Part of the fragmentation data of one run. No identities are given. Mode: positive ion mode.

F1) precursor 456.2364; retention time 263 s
peak 454.553 / 103 | peak 439.160 / 86 | peak 433.707 / 93 | peak 429.734 / 86 | peak 406.216 / 187 | peak 383.236 / 210 | peak 325.673 / 100 | peak 312.152 / 98 | peak 297.153 / 86 | peak 259.125 / 90 | peak 257.116 / 89 | peak 256.078 / 88 | peak 245.123 / 126 | peak 243.148 / 97 | peak 239.142 / 86 | peak 235.145 / 407 | peak 230.189 / 98 | peak 230.115 / 92 | peak 229.154 / 195 | peak 202.049 / 94 | peak 157.084 / 88 | peak 156.101 / 86 | peak 145.959 / 97 | peak 144.077 / 103 | peak 142.104 / 89 | peak 136.077 / 999 | peak 129.078 / 98 | peak 116.086 / 126

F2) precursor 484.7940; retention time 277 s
peak 478.303 / 336 | peak 458.271 / 281 | peak 452.172 / 273 | peak 399.257 / 347 | peak 398.247 / 336 | peak 397.244 / 999 | peak 377.277 / 285 | peak 369.251 / 281 | peak 347.949 / 258 | peak 345.717 / 277 | peak 323.180 / 289 | peak 302.958 / 265 | peak 298.175 / 531 | peak 297.182 / 258 | peak 296.194 / 445 | peak 280.169 / 265 | peak 252.138 / 277 | peak 245.127 / 265 | peak 229.155 / 375 | peak 206.126 / 265 | peak 199.107 / 336 | peak 199.067 / 261 | peak 197.129 / 312 | peak 133.107 / 277 | peak 130.068 / 258 | peak 107.054 / 273 | peak 98.065 / 258 | peak 86.097 / 683

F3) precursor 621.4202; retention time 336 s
peak 621.420 / 999 | peak 610.807 / 92 | peak 552.978 / 94 | peak 539.011 / 90 | peak 534.640 / 104 | peak 526.494 / 122 | peak 495.464 / 122 | peak 454.272 / 87 | peak 452.985 / 85 | peak 421.931 / 104 | peak 417.922 / 89 | peak 413.270 / 82 | peak 402.136 / 104 | peak 398.949 / 82 | peak 377.297 / 122 | peak 351.966 / 96 | peak 348.058 / 84 | peak 343.187 / 99 | peak 341.223 / 90 | peak 337.082 / 84 | peak 330.216 / 99 | peak 308.153 / 90 | peak 267.008 / 99 | peak 249.026 / 107 | peak 189.960 / 102 | peak 175.042 / 104 | peak 132.078 / 90 | peak 128.070 / 106

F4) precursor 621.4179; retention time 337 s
peak 621.416 / 999 | peak 594.785 / 92 | peak 579.228 / 61 | peak 557.016 / 80 | peak 518.094 / 100 | peak 500.936 / 71 | peak 463.112 / 80 | peak 450.193 / 83 | peak 418.226 / 86 | peak 415.075 / 66 | peak 366.213 / 64 | peak 360.182 / 71 | peak 340.919 / 74 | peak 329.090 / 88 | peak 269.042 / 98 | peak 258.946 / 61 | peak 240.132 / 58 | peak 231.119 / 74 | peak 223.093 / 61 | peak 218.879 / 65 | peak 217.121 / 69 | peak 203.116 / 58 | peak 197.126 / 80 | peak 191.091 / 70 | peak 149.013 / 89 | peak 111.006 / 63 | peak 97.101 / 81 | peak 75.933 / 80

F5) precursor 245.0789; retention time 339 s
peak 212.923 / 111 | peak 187.100 / 80 | peak 186.098 / 115 | peak 185.077 / 126 | peak 180.089 / 121 | peak 173.084 / 189 | peak 172.078 / 613 | peak 160.818 / 89 | peak 160.066 / 87 | peak 159.070 / 999 | peak 158.058 / 126 | peak 154.073 / 121 | peak 152.899 / 130 | peak 149.951 / 117 | peak 147.039 / 117 | peak 135.033 / 108 | peak 130.067 / 355 | peak 120.049 / 106 | peak 118.064 / 121 | peak 117.045 / 108 | peak 112.990 / 119 | peak 95.022 / 111

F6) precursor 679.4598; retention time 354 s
peak 679.462 / 999 | peak 631.266 / 79 | peak 608.005 / 82 | peak 571.978 / 74 | peak 566.377 / 78 | peak 547.211 / 71 | peak 543.274 / 92 | peak 541.020 / 91 | peak 519.434 / 94 | peak 498.003 / 92 | peak 497.014 / 94 | peak 492.023 / 92 | peak 469.348 / 72 | peak 469.128 / 78 | peak 461.213 / 71 | peak 457.902 / 71 | peak 424.000 / 78 | peak 388.919 / 78 | peak 370.142 / 71 | peak 349.141 / 89 | peak 343.201 / 94 | peak 326.175 / 82 | peak 323.177 / 71 | peak 306.975 / 79 | peak 292.218 / 87 | peak 286.066 / 85 | peak 268.921 / 128 | peak 135.005 / 85

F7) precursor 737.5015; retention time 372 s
peak 737.504 / 999 | peak 675.984 / 79 | peak 673.381 / 70 | peak 672.159 / 74 | peak 626.405 / 79 | peak 570.946 / 81 | peak 513.344 / 76 | peak 491.291 / 81 | peak 460.923 / 87 | peak 456.911 / 98 | peak 438.196 / 94 | peak 437.191 / 363 | peak 385.242 / 99 | peak 367.027 / 98 | peak 303.952 / 108 | peak 297.300 / 70 | peak 285.021 / 83 | peak 282.075 / 100 | peak 272.227 / 83 | peak 240.135 / 89 | peak 239.021 / 76 | peak 196.869 / 82 | peak 178.064 / 77 | peak 176.045 / 115 | peak 133.103 / 74 | peak 131.003 / 168 | peak 129.104 / 91 | peak 125.135 / 94

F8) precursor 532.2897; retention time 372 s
peak 495.194 / 63 | peak 440.205 / 71 | peak 439.198 / 220 | peak 438.194 / 704 | peak 437.989 / 60 | peak 437.194 / 999 | peak 391.145 / 68 | peak 390.665 / 59 | peak 363.236 / 66 | peak 335.915 / 72 | peak 325.988 / 88 | peak 304.895 / 63 | peak 303.138 / 80 | peak 250.965 / 64 | peak 232.132 / 64 | peak 225.979 / 94 | peak 192.076 / 68 | peak 187.032 / 81 | peak 170.982 / 62 | peak 151.009 / 79 | peak 144.022 / 82 | peak 135.083 / 71 | peak 125.106 / 107 | peak 119.083 / 122 | peak 117.070 / 70 | peak 116.068 / 57 | peak 111.073 / 83 | peak 110.070 / 59

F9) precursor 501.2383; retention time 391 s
peak 409.190 / 277 | peak 407.182 / 108 | peak 370.260 / 104 | peak 355.207 / 102 | peak 354.177 / 288 | peak 353.160 / 733 | peak 352.940 / 130 | peak 338.152 / 115 | peak 336.155 / 365 | peak 335.154 / 999 | peak 322.301 / 110 | peak 318.143 / 128 | peak 317.140 / 510 | peak 278.017 / 104 | peak 255.070 / 110 | peak 251.092 / 119 | peak 214.143 / 151 | peak 192.202 / 121 | peak 191.963 / 115 | peak 191.036 / 145 | peak 184.091 / 130 | peak 166.881 / 119 | peak 149.010 / 123 | peak 147.015 / 108 | peak 137.057 / 104 | peak 136.028 / 104 | peak 115.965 / 151 | peak 95.084 / 112

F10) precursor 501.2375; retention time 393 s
peak 485.304 / 122 | peak 457.292 / 89 | peak 411.191 / 110 | peak 410.191 / 216 | peak 409.191 / 563 | peak 354.167 / 84 | peak 353.164 / 639 | peak 349.138 / 96 | peak 345.795 / 93 | peak 338.171 / 104 | peak 337.214 / 82 | peak 337.159 / 89 | peak 336.158 / 130 | peak 335.153 / 999 | peak 329.335 / 88 | peak 323.171 / 87 | peak 321.225 / 80 | peak 318.137 / 84 | peak 317.144 / 153 | peak 295.107 / 95 | peak 279.102 / 81 | peak 261.077 / 84 | peak 213.042 / 99 | peak 191.184 / 84 | peak 151.075 / 82 | peak 133.067 / 88 | peak 131.002 / 140 | peak 76.995 / 87

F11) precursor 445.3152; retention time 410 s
peak 445.313 / 999 | peak 443.289 / 93 | peak 419.187 / 145 | peak 391.345 / 121 | peak 361.185 / 76 | peak 344.141 / 76 | peak 318.030 / 119 | peak 316.886 / 83 | peak 298.174 / 100 | peak 270.943 / 104 | peak 256.880 / 112 | peak 255.105 / 138 | peak 253.776 / 147 | peak 251.958 / 74 | peak 251.019 / 133 | peak 249.123 / 104 | peak 232.978 / 104 | peak 220.939 / 145 | peak 213.056 / 123 | peak 212.987 / 123 | peak 188.956 / 121 | peak 166.981 / 169 | peak 163.209 / 76 | peak 137.070 / 81 | peak 136.940 / 116 | peak 112.030 / 150 | peak 84.081 / 85 | peak 64.079 / 128

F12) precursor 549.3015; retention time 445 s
peak 549.299 / 67 | peak 411.191 / 71 | peak 381.176 / 180 | peak 380.170 / 246 | peak 379.254 / 80 | peak 379.170 / 999 | peak 372.025 / 92 | peak 357.154 / 65 | peak 357.094 / 67 | peak 353.004 / 63 | peak 348.254 / 67 | peak 325.271 / 73 | peak 289.966 / 84 | peak 277.195 / 85 | peak 242.278 / 78 | peak 233.115 / 241 | peak 229.158 / 74 | peak 217.077 / 86 | peak 216.254 / 73 | peak 215.109 / 155 | peak 210.208 / 67 | peak 207.137 / 66 | peak 186.076 / 84 | peak 168.026 / 67 | peak 150.021 / 70 | peak 149.020 / 67 | peak 104.992 / 189 | peak 84.046 / 89

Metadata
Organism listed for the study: Homo sapiens
Acquired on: maXis
Preparation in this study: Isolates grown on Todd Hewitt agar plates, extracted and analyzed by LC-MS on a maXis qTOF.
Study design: Clinical bacterial isolates from cystic fibrosis patients were grown on Todd Hewitt agar and profiled by LC-MS. Runs include isolates of several species plus blanks and mixed controls.
Run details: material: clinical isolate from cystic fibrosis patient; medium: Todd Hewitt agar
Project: CF Strains Todd Hewitt Agar
Accession: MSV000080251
